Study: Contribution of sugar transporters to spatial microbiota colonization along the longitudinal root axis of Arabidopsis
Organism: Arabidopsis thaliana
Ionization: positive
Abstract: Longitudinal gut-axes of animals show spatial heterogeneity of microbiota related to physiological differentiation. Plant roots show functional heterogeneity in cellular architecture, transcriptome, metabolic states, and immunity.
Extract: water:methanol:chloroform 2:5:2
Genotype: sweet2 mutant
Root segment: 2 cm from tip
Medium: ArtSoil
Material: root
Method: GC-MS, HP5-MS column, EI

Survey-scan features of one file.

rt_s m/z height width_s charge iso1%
417 141.1 7.9e3 2 - -
417 80.0 6.9e3 2 - -
417 123.1 6.9e3 2 - -
417 111.1 5.2e3 2 - -
417 93.1 5.1e3 2 - -
417 108.0 3.8e3 2 - -
417 121.1 3.6e3 2 - -
417 101.0 3.4e3 2 - -
417 65.0 2.3e3 2 - -
418 146.1 2.2e3 9 - -
419 168.0 2.6e3 2 - -
419 251.0 1.1e4 2 1 23
419 182.0 2.7e3 2 - -
419 113.0 8.0e3 2 - -
420 68.0 8.4e3 2 - -
420 112.0 3.0e3 1 - -
420 71.1 2.3e3 3 - -
420 120.0 2.1e3 2 - -
420 158.0 1.6e3 2 - -
420 210.0 8.7e3 2 - -
420 171.1 8.6e3 2 1 13
420 212.1 6.6e3 2 1 21
420 156.0 5.4e3 1 - -
420 109.0 4.9e3 2 - -
420 143.0 4.8e3 2 - -
420 70.0 4.0e3 3 - -
420 114.0 3.7e3 2 - -
420 195.0 2.8e3 2 - -
420 185.0 2.7e3 3 - -
420 99.0 2.6e3 3 - -
420 115.0 2.5e3 3 - -
420 161.0 2.0e3 2 - -
420 220.1 4.9e3 2 - -
420 102.0 4.3e3 2 - -
420 206.0 2.0e3 1 - -
420 196.0 1.6e3 2 - -
420 116.0 1.6e3 3 - -
420 103.9 1.7e3 3 - -
420 190.0 1.1e4 1 - -
420 66.0 9.4e3 2 - -
420 133.0 7.5e3 2 - -
420 175.0 4.2e3 1 1 22
420 192.0 1.8e3 2 - -
421 219.0 6.5e3 1 - -
421 191.0 3.3e3 2 - -
421 189.0 1.9e3 2 - -
421 145.0 2.8e3 2 - -
421 173.0 2.7e3 2 1 22
421 204.0 2.5e3 1 - -
422 125.0 7.7e3 1 - -
422 169.0 4.9e3 1 1 17
422 95.0 2.8e3 2 - -
422 227.0 2.5e3 2 - -
423 205.0 8.0e3 1 - -
423 162.0 5.3e3 1 1 20
423 206.0 2.6e3 2 - -
423 208.9 1.8e3 2 - -
423 150.9 1.8e3 2 - -
423 154.9 1.7e3 2 - -
423 192.9 1.6e3 1 - -
423 110.0 1.4e4 2 - -
423 221.0 1.0e4 1 1 22
423 332.1 3.8e3 1 1 28
423 240.0 1.9e3 2 - -
423 278.0 1.8e3 1 - -
424 341.0 1.7e3 1 - -
425 150.9 1.9e3 2 - -
425 150.0 7.1e3 1 - -
425 121.9 2.5e3 1 1 17
425 92.0 1.9e3 2 - -
428 137.0 2.2e3 2 1 13
428 176.0 1.3e4 1 - -
428 99.1 1.0e4 1 - -
428 85.1 1.0e4 1 - -
428 151.0 7.7e3 2 - -
428 113.0 7.1e3 2 - -
428 165.0 6.4e3 1 - -
428 129.0 5.1e3 2 - -
428 84.0 3.7e3 2 - -
428 164.1 1.4e4 1 - -
428 114.0 8.2e3 1 - -
428 189.1 8.1e3 1 - -
428 127.9 2.4e3 2 - -
428 143.0 5.0e3 2 - -
429 177.0 5.2e3 2 - -
429 281.0 3.2e3 2 1 26
429 323.0 2.5e3 2 1 36
429 339.0 3.0e3 1 - -
429 154.0 2.6e3 2 - -
429 250.9 2.6e3 2 - -
429 248.9 2.3e3 2 - -
430 81.0 1.1e4 2 1 10
430 109.0 2.0e3 2 - -
430 111.0 8.6e3 1 - -
430 84.0 3.6e3 2 - -
430 112.0 3.5e3 2 - -
430 142.0 1.3e4 2 - -
430 113.0 8.4e3 2 - -
430 98.0 3.1e3 2 - -
432 146.1 2.3e3 2 - -
